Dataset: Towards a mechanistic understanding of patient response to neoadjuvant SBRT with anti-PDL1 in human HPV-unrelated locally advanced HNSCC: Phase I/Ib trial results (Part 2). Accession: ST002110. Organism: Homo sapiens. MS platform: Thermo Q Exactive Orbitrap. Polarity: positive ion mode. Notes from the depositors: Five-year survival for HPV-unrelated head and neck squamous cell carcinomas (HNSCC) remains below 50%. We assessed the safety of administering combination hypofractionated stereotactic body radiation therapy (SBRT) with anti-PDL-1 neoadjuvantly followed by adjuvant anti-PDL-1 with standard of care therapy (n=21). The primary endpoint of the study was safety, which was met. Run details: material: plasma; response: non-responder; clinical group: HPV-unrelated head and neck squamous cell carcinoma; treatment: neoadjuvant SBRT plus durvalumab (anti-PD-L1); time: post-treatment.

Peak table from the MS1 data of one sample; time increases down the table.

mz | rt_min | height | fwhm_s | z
143.959 | 1.83 | 4.8e4 | 5 | -
529.399 | 1.83 | 4.5e4 | 6 | -
324.216 | 1.83 | 4.5e4 | 2 | -
196.993 | 1.83 | 4.0e4 | 3 | -
159.986 | 1.83 | 3.7e4 | 4 | -
497.050 | 1.84 | 3.2e5 | 2 | -
198.017 | 1.84 | 3.1e5 | 8 | -
499.047 | 1.84 | 1.8e5 | 2 | -
91.504 | 1.84 | 1.7e5 | 9 | -
302.232 | 1.84 | 1.7e5 | 2 | -
206.081 | 1.84 | 1.1e5 | 2 | -
251.185 | 1.84 | 1.1e5 | 2 | -
210.127 | 1.84 | 1.1e5 | 9 | -
165.983 | 1.84 | 7.0e4 | 7 | -
271.237 | 1.84 | 7.0e4 | 1 | -
100.957 | 1.84 | 4.4e4 | 4 | -
228.232 | 1.84 | 3.7e4 | 2 | -
200.070 | 1.84 | 2.0e5 | 2 | -
202.216 | 1.84 | 1.5e5 | 1 | -
114.016 | 1.84 | 1.3e5 | 8 | -
172.975 | 1.84 | 1.0e5 | 6 | -
177.952 | 1.84 | 8.0e4 | 6 | -
227.175 | 1.84 | 7.3e4 | 2 | -
192.976 | 1.84 | 5.4e4 | 3 | -
153.993 | 1.85 | 3.4e5 | 8 | -
217.979 | 1.85 | 2.7e5 | 7 | -
81.045 | 1.85 | 2.6e5 | 11 | -
110.522 | 1.85 | 2.1e5 | 1 | -
213.983 | 1.85 | 2.0e5 | 7 | -
81.070 | 1.85 | 1.4e5 | 2 | -
143.981 | 1.85 | 1.4e5 | 14 | -
160.984 | 1.85 | 1.2e5 | 10 | -
262.237 | 1.85 | 1.0e5 | 1 | -
140.991 | 1.85 | 1.0e5 | 7 | -
190.979 | 1.85 | 9.1e4 | 5 | -
182.022 | 1.85 | 9.0e4 | 5 | -
119.089 | 1.85 | 9.0e4 | 5 | -
338.232 | 1.85 | 8.8e4 | 1 | -
195.020 | 1.85 | 8.4e4 | 5 | -
219.976 | 1.85 | 7.5e4 | 6 | -
237.020 | 1.85 | 7.4e4 | 6 | -
229.143 | 1.85 | 7.4e4 | 2 | -
358.258 | 1.85 | 7.4e4 | 2 | -
86.060 | 1.85 | 6.9e4 | 5 | -
207.174 | 1.85 | 6.8e4 | 1 | -
165.091 | 1.85 | 6.7e4 | 4 | -
129.070 | 1.85 | 6.3e4 | 2 | -
95.085 | 1.85 | 6.1e4 | 6 | -
194.117 | 1.85 | 5.8e4 | 6 | -
174.953 | 1.85 | 5.2e4 | 6 | -
97.514 | 1.85 | 5.1e4 | 5 | -
185.988 | 1.85 | 4.8e4 | 6 | -
227.128 | 1.85 | 3.9e4 | 3 | -
162.983 | 1.85 | 3.8e4 | 3 | -
173.078 | 1.85 | 3.5e4 | 3 | -
94.065 | 1.85 | 3.4e4 | 5 | -
301.073 | 1.85 | 3.2e5 | 2 | -
196.017 | 1.85 | 2.8e5 | 7 | -
279.032 | 1.85 | 1.4e5 | 1 | -
334.185 | 1.85 | 1.2e5 | 2 | -
198.149 | 1.85 | 1.1e5 | 2 | -
303.071 | 1.85 | 1.1e5 | 2 | -
85.067 | 1.85 | 9.0e4 | 5 | -
200.018 | 1.85 | 7.4e4 | 7 | -
233.138 | 1.85 | 7.4e4 | 4 | -
158.976 | 1.85 | 7.3e4 | 1 | -
171.959 | 1.85 | 6.9e4 | 5 | -
212.986 | 1.85 | 5.4e4 | 5 | -
339.141 | 1.85 | 4.8e4 | 1 | -
255.120 | 1.85 | 4.6e4 | 1 | -
302.019 | 1.85 | 4.5e4 | 5 | -
182.962 | 1.85 | 4.3e4 | 5 | -
283.263 | 1.85 | 3.5e4 | 3 | -
83.078 | 1.85 | 3.3e4 | 5 | -
499.087 | 1.86 | 1.3e5 | 2 | -
228.007 | 1.86 | 1.3e5 | 6 | -
362.217 | 1.86 | 1.2e5 | 3 | -
255.068 | 1.86 | 1.1e5 | 2 | -
182.012 | 1.86 | 7.4e4 | 6 | -
315.133 | 1.86 | 6.7e4 | 2 | -
130.533 | 1.86 | 5.1e4 | 5 | -
479.189 | 1.86 | 4.0e4 | 2 | -
207.017 | 1.86 | 2.7e5 | 6 | -
89.507 | 1.86 | 2.5e5 | 5 | -
520.339 | 1.86 | 2.3e5 | 6 | 1
200.012 | 1.86 | 1.7e5 | 7 | -
208.015 | 1.86 | 1.6e5 | 7 | -
132.035 | 1.86 | 1.6e5 | 6 | -
109.022 | 1.86 | 1.6e5 | 8 | -
152.995 | 1.86 | 1.4e5 | 7 | -
209.013 | 1.86 | 1.1e5 | 5 | -
546.353 | 1.86 | 1.0e5 | 7 | -
718.279 | 1.86 | 9.8e4 | 3 | -
224.011 | 1.86 | 9.4e4 | 5 | -
219.138 | 1.86 | 9.3e4 | 1 | -
167.106 | 1.86 | 8.1e4 | 5 | -
360.274 | 1.86 | 6.2e4 | 1 | -
115.073 | 1.86 | 5.4e4 | 5 | -
142.987 | 1.86 | 5.3e4 | 5 | -
103.131 | 1.86 | 3.8e4 | 7 | -
94.545 | 1.86 | 3.3e4 | 2 | -
110.522 | 1.87 | 2.1e5 | 1 | -
199.169 | 1.87 | 1.9e5 | 2 | -
223.169 | 1.87 | 1.5e5 | 1 | -
88.112 | 1.87 | 1.4e5 | 9 | -
102.066 | 1.87 | 1.1e5 | 11 | -
127.112 | 1.87 | 1.0e5 | 5 | -
777.694 | 1.87 | 1.0e5 | 1 | -
145.122 | 1.87 | 8.9e4 | 4 | -
194.154 | 1.87 | 8.3e4 | 3 | -
135.117 | 1.87 | 7.6e4 | 8 | -
155.993 | 1.87 | 7.1e4 | 6 | -
132.032 | 1.87 | 5.2e4 | 7 | -
110.518 | 1.87 | 4.8e4 | 4 | -
186.149 | 1.87 | 4.6e4 | 2 | -
401.764 | 1.87 | 3.8e4 | 1 | -
95.060 | 1.88 | 1.4e5 | 11 | -
128.107 | 1.88 | 7.9e4 | 5 | -
482.324 | 1.88 | 7.5e4 | 6 | -
89.008 | 1.88 | 7.0e4 | 7 | -
85.078 | 1.88 | 6.7e4 | 3 | -
508.375 | 1.88 | 5.8e4 | 5 | -
103.086 | 1.88 | 5.4e4 | 2 | -
345.227 | 1.88 | 3.6e4 | 2 | -
390.284 | 1.88 | 3.4e4 | 2 | -
133.101 | 1.88 | 3.2e4 | 2 | -
340.248 | 1.88 | 1.4e5 | 2 | -
247.166 | 1.88 | 5.5e4 | 6 | -
316.659 | 1.88 | 2.9e4 | 2 | -
296.146 | 1.89 | 3.0e5 | 2 | 2
74.096 | 1.89 | 2.8e5 | 9 | -
176.070 | 1.89 | 2.6e5 | 2 | -
89.507 | 1.89 | 1.7e5 | 2 | -
105.042 | 1.89 | 1.5e5 | 10 | -
456.331 | 1.89 | 1.5e5 | 1 | -
86.096 | 1.89 | 1.2e5 | 3 | -
212.164 | 1.89 | 1.1e5 | 2 | -
130.065 | 1.89 | 1.1e5 | 1 | -
132.055 | 1.89 | 8.4e4 | 10 | -
299.269 | 1.89 | 7.4e4 | 2 | -
108.067 | 1.89 | 7.3e4 | 5 | -
136.062 | 1.89 | 7.3e4 | 7 | -
104.107 | 1.89 | 6.8e4 | 3 | -
153.091 | 1.89 | 6.5e4 | 7 | -
130.086 | 1.89 | 6.2e4 | 7 | -
794.605 | 1.89 | 6.0e4 | 2 | -
295.648 | 1.89 | 5.9e4 | 2 | -
133.033 | 1.89 | 5.8e4 | 6 | -
599.263 | 1.89 | 5.6e4 | 2 | -
128.070 | 1.89 | 5.3e4 | 1 | -
136.112 | 1.89 | 5.0e4 | 7 | -
311.162 | 1.89 | 4.8e4 | 2 | -
104.105 | 1.89 | 4.8e4 | 3 | -
211.132 | 1.89 | 3.2e4 | 4 | -
184.073 | 1.89 | 3.0e5 | 7 | -
473.173 | 1.89 | 2.9e5 | 2 | 1
107.070 | 1.89 | 1.8e5 | 2 | -
185.114 | 1.89 | 1.8e5 | 2 | -
318.657 | 1.89 | 1.3e5 | 3 | 2
524.799 | 1.89 | 1.2e5 | 2 | 2
330.263 | 1.89 | 1.1e5 | 2 | -
380.255 | 1.89 | 1.1e5 | 8 | -
588.235 | 1.89 | 9.9e4 | 2 | 1
142.123 | 1.89 | 8.0e4 | 4 | -
478.330 | 1.89 | 6.6e4 | 8 | -
306.151 | 1.89 | 6.4e4 | 2 | -
180.159 | 1.89 | 6.0e4 | 2 | -
799.667 | 1.89 | 5.8e4 | 2 | -
226.216 | 1.89 | 4.7e4 | 3 | -
763.594 | 1.89 | 4.7e4 | 6 | -
733.556 | 1.89 | 4.6e4 | 7 | -
207.159 | 1.89 | 4.4e4 | 3 | -
146.060 | 1.89 | 3.9e4 | 2 | -
726.560 | 1.89 | 3.7e4 | 6 | -
479.330 | 1.89 | 3.6e4 | 3 | -
235.169 | 1.89 | 3.6e4 | 4 | -
123.117 | 1.89 | 3.2e4 | 4 | -
130.159 | 1.89 | 3.2e4 | 4 | -
239.164 | 1.89 | 2.9e4 | 2 | -
294.227 | 1.89 | 2.7e4 | 4 | -
478.323 | 1.90 | 4.0e4 | 5 | -
318.300 | 1.90 | 1.8e5 | 1 | -
112.519 | 1.90 | 1.4e5 | 2 | -
675.542 | 1.90 | 1.1e5 | 8 | -
211.169 | 1.90 | 9.2e4 | 1 | -
386.289 | 1.90 | 8.5e4 | 2 | -
271.274 | 1.90 | 8.1e4 | 1 | -
788.671 | 1.90 | 6.1e4 | 7 | -
148.987 | 1.90 | 5.7e4 | 5 | -
186.221 | 1.90 | 4.9e4 | 3 | -
228.195 | 1.90 | 4.8e4 | 7 | -
841.342 | 1.90 | 4.5e4 | 1 | -
133.063 | 1.90 | 4.1e4 | 5 | -
133.960 | 1.90 | 3.7e4 | 3 | -
213.141 | 1.90 | 3.3e4 | 5 | -
408.247 | 1.90 | 3.1e4 | 7 | -
189.980 | 1.90 | 2.4e4 | 6 | -
302.214 | 1.91 | 2.8e5 | 2 | -
363.216 | 1.91 | 1.3e5 | 1 | -
458.346 | 1.91 | 1.2e5 | 1 | -
814.686 | 1.91 | 1.0e5 | 9 | 1
285.289 | 1.91 | 1.0e5 | 1 | -
759.635 | 1.91 | 8.9e4 | 8 | -
400.763 | 1.91 | 7.4e4 | 5 | -
89.068 | 1.91 | 6.5e4 | 5 | -
213.184 | 1.91 | 6.3e4 | 1 | -
178.086 | 1.91 | 5.6e4 | 1 | -
420.246 | 1.91 | 4.8e4 | 2 | -
113.517 | 1.91 | 4.2e4 | 1 | -
145.030 | 1.91 | 3.3e4 | 4 | -
281.164 | 1.91 | 2.7e4 | 9 | -
183.078 | 1.91 | 3.2e5 | 2 | -
272.258 | 1.91 | 7.7e4 | 2 | -
155.047 | 1.91 | 7.5e4 | 2 | -
98.984 | 1.92 | 1.3e5 | 3 | -
140.011 | 1.92 | 1.3e5 | 4 | -
149.060 | 1.92 | 4.3e4 | 1 | -
281.138 | 1.92 | 3.3e4 | 2 | -
372.201 | 1.92 | 2.5e5 | 2 | -
356.279 | 1.92 | 2.2e5 | 1 | -
160.996 | 1.92 | 1.3e5 | 6 | -
768.588 | 1.92 | 9.0e4 | 6 | -
200.164 | 1.92 | 7.7e4 | 2 | -
789.617 | 1.92 | 7.0e4 | 8 | -
200.237 | 1.92 | 6.6e4 | 1 | -
98.079 | 1.92 | 5.8e4 | 10 | -
388.305 | 1.92 | 5.5e4 | 1 | -
190.086 | 1.92 | 5.0e4 | 1 | -
319.153 | 1.92 | 5.0e4 | 1 | -
288.253 | 1.92 | 4.8e4 | 1 | -
494.145 | 1.92 | 4.5e4 | 1 | -
129.127 | 1.92 | 4.4e4 | 1 | -
209.117 | 1.92 | 3.8e4 | 3 | -
254.247 | 1.92 | 3.5e4 | 4 | -
744.586 | 1.92 | 3.1e4 | 6 | -
132.081 | 1.92 | 2.6e4 | 2 | -
130.050 | 1.92 | 1.7e4 | 3 | -
121.966 | 1.93 | 1.3e5 | 9 | -
337.164 | 1.93 | 7.3e4 | 1 | -
251.127 | 1.93 | 5.8e4 | 1 | -
362.216 | 1.93 | 5.5e4 | 3 | -
266.172 | 1.93 | 4.4e4 | 1 | -
207.174 | 1.93 | 3.1e4 | 2 | -
91.006 | 1.94 | 1.1e5 | 3 | -
255.206 | 1.94 | 1.0e5 | 2 | -
347.221 | 1.94 | 3.4e4 | 2 | -
214.252 | 1.94 | 6.7e4 | 2 | -
809.650 | 1.94 | 3.0e4 | 5 | -
810.599 | 1.95 | 3.1e5 | 6 | -
807.572 | 1.95 | 2.7e5 | 9 | -
544.336 | 1.95 | 2.6e5 | 4 | 1
813.683 | 1.95 | 1.9e5 | 8 | -
731.605 | 1.95 | 1.8e5 | 7 | -
756.553 | 1.95 | 1.6e5 | 8 | 1
689.558 | 1.95 | 1.5e5 | 8 | 1
812.615 | 1.95 | 1.3e5 | 9 | -
394.295 | 1.95 | 9.9e4 | 1 | -
766.573 | 1.95 | 8.5e4 | 8 | 1
131.962 | 1.95 | 8.5e4 | 7 | -
787.664 | 1.95 | 8.4e4 | 9 | -
732.553 | 1.95 | 8.0e4 | 8 | -
401.263 | 1.95 | 7.5e4 | 4 | 2
744.552 | 1.95 | 6.5e4 | 6 | 1
310.154 | 1.95 | 6.5e4 | 3 | -
769.592 | 1.95 | 6.3e4 | 5 | 1
757.620 | 1.95 | 6.1e4 | 7 | -
768.552 | 1.95 | 6.0e4 | 5 | -
123.964 | 1.95 | 4.7e4 | 9 | -
352.792 | 1.95 | 4.4e4 | 4 | -
172.152 | 1.95 | 3.8e4 | 2 | -
795.608 | 1.95 | 3.8e4 | 6 | -
772.583 | 1.95 | 3.6e4 | 6 | -
289.641 | 1.95 | 3.6e4 | 3 | -
184.068 | 1.95 | 3.4e4 | 4 | -
82.997 | 1.95 | 3.3e4 | 9 | -
284.330 | 1.95 | 3.0e4 | 2 | -
245.211 | 1.95 | 2.9e4 | 2 | -
800.672 | 1.95 | 2.8e4 | 7 | -
790.621 | 1.95 | 2.8e4 | 5 | -
195.138 | 1.95 | 2.7e4 | 3 | -
354.931 | 1.95 | 2.6e4 | 2 | -
393.206 | 1.95 | 3.1e5 | 1 | 1
701.558 | 1.95 | 2.1e5 | 8 | 1
343.285 | 1.95 | 1.5e5 | 4 | -
785.651 | 1.95 | 1.3e5 | 9 | 1
734.568 | 1.95 | 8.4e4 | 4 | 1
330.246 | 1.95 | 7.4e4 | 1 | -
86.096 | 1.95 | 7.2e4 | 2 | -
373.201 | 1.95 | 6.8e4 | 1 | -
725.555 | 1.95 | 6.6e4 | 3 | -
290.139 | 1.95 | 5.6e4 | 2 | 2
233.138 | 1.95 | 3.4e4 | 5 | -
742.572 | 1.95 | 2.8e4 | 5 | -
158.998 | 1.96 | 2.7e5 | 6 | -
186.131 | 1.96 | 2.0e5 | 10 | -
762.590 | 1.96 | 1.5e5 | 8 | -
85.067 | 1.96 | 6.7e4 | 2 | -
500.086 | 1.96 | 6.2e4 | 3 | -
502.083 | 1.96 | 5.1e4 | 3 | -
832.583 | 1.96 | 4.5e4 | 4 | -
186.008 | 1.96 | 3.8e4 | 3 | -
153.127 | 1.96 | 3.5e4 | 5 | -
139.111 | 1.96 | 2.4e4 | 2 | -
797.587 | 1.96 | 2.4e4 | 3 | -
811.667 | 1.96 | 1.7e5 | 10 | 1
729.589 | 1.96 | 1.6e5 | 9 | 1
302.305 | 1.96 | 1.6e5 | 1 | -
811.603 | 1.96 | 1.5e5 | 9 | -
804.551 | 1.96 | 8.0e4 | 3 | 1
732.608 | 1.96 | 7.3e4 | 5 | 1
834.598 | 1.96 | 6.1e4 | 7 | 1
129.958 | 1.96 | 5.1e4 | 4 | -
197.165 | 1.96 | 4.9e4 | 1 | -
764.522 | 1.96 | 4.0e4 | 4 | -
483.060 | 1.96 | 3.3e4 | 3 | -
796.619 | 1.96 | 2.8e4 | 5 | -
770.567 | 1.96 | 2.7e4 | 5 | -
294.227 | 1.96 | 2.6e4 | 2 | -
369.351 | 1.96 | 2.1e4 | 3 | -
828.550 | 1.96 | 2.1e4 | 4 | -
809.587 | 1.97 | 2.6e5 | 9 | -
788.611 | 1.97 | 1.9e5 | 9 | -
396.310 | 1.97 | 5.6e4 | 2 | -
227.200 | 1.97 | 5.2e4 | 4 | -
259.282 | 1.97 | 1.4e4 | 3 | -
780.551 | 1.97 | 9.3e4 | 14 | -
214.180 | 1.97 | 9.2e4 | 2 | -
343.787 | 1.97 | 9.0e4 | 3 | -
352.290 | 1.97 | 8.0e4 | 3 | -
813.618 | 1.97 | 6.2e4 | 6 | 1
241.106 | 1.97 | 5.4e4 | 1 | -
213.196 | 1.97 | 5.2e4 | 3 | -
240.232 | 1.97 | 5.0e4 | 2 | -
510.354 | 1.97 | 4.8e4 | 3 | 1
151.111 | 1.97 | 4.4e4 | 3 | -
338.341 | 1.97 | 4.1e4 | 3 | -
676.546 | 1.97 | 3.7e4 | 8 | -
282.278 | 1.97 | 2.4e4 | 1 | -
372.310 | 1.98 | 1.7e5 | 1 | -
307.028 | 1.98 | 1.3e5 | 2 | -
309.025 | 1.98 | 9.4e4 | 2 | -
300.289 | 1.98 | 8.6e4 | 1 | -
227.164 | 1.98 | 5.0e4 | 2 | -
209.153 | 1.98 | 4.4e4 | 2 | -
796.583 | 1.98 | 4.2e4 | 5 | -
505.042 | 1.98 | 3.2e4 | 2 | -
769.557 | 1.98 | 2.6e4 | 3 | -
466.328 | 1.98 | 2.5e4 | 2 | -
485.057 | 1.98 | 1.9e4 | 1 | -
277.200 | 1.98 | 1.9e4 | 3 | -
304.299 | 1.99 | 3.1e5 | 2 | 1
321.019 | 1.99 | 5.3e4 | 2 | -
125.096 | 1.99 | 2.7e4 | 1 | -
85.061 | 1.99 | 1.3e4 | 2 | -
219.976 | 1.99 | 1.0e4 | 4 | -
398.326 | 2.00 | 1.2e5 | 1 | 1
480.344 | 2.00 | 8.6e4 | 3 | 1
258.279 | 2.00 | 7.9e4 | 2 | -
412.320 | 2.00 | 6.0e4 | 1 | -
352.224 | 2.00 | 3.8e4 | 1 | -
295.226 | 2.00 | 3.0e4 | 2 | -
331.247 | 2.00 | 4.2e4 | 2 | -
277.127 | 2.00 | 3.7e4 | 1 | -
774.598 | 2.00 | 1.0e4 | 4 | -
424.341 | 2.01 | 2.8e5 | 1 | 1
256.299 | 2.01 | 4.9e4 | 2 | -
163.112 | 2.01 | 2.2e4 | 1 | -
199.169 | 2.01 | 1.5e4 | 1 | -
225.196 | 2.01 | 1.3e4 | 1 | -
272.258 | 2.02 | 5.4e4 | 2 | -
144.838 | 2.02 | 1.3e4 | 4 | -
145.030 | 2.02 | 1.0e4 | 6 | -
773.588 | 2.02 | 8.4e3 | 4 | -
136.022 | 2.02 | 2.5e4 | 2 | -
548.370 | 2.02 | 2.1e4 | 3 | -
273.253 | 2.02 | 8.7e3 | 2 | -
84.044 | 2.02 | 6.5e3 | 3 | -
229.179 | 2.03 | 1.0e4 | 1 | -
228.195 | 2.03 | 2.7e5 | 2 | 1
250.177 | 2.03 | 2.0e4 | 3 | -
155.143 | 2.03 | 8.7e3 | 3 | -
401.264 | 2.03 | 7.6e3 | 3 | -
835.663 | 2.03 | 5.3e3 | 4 | -
400.341 | 2.04 | 2.9e5 | 2 | 1
332.330 | 2.04 | 8.7e4 | 2 | 1
378.240 | 2.04 | 3.0e4 | 2 | -
463.231 | 2.04 | 3.0e4 | 2 | -
820.490 | 2.04 | 2.0e4 | 14 | 1
211.169 | 2.04 | 1.7e4 | 3 | -
144.934 | 2.04 | 1.6e4 | 5 | -
233.110 | 2.04 | 1.4e4 | 2 | -
673.527 | 2.04 | 8.1e3 | 6 | -
795.572 | 2.04 | 7.7e3 | 4 | -
736.576 | 2.04 | 6.1e3 | 3 | -
450.320 | 2.05 | 2.4e4 | 2 | -
191.164 | 2.05 | 1.0e4 | 2 | -
426.357 | 2.05 | 1.6e5 | 2 | 1
279.093 | 2.05 | 5.0e4 | 2 | -
283.237 | 2.05 | 1.9e4 | 3 | -
797.621 | 2.05 | 4.2e3 | 7 | -
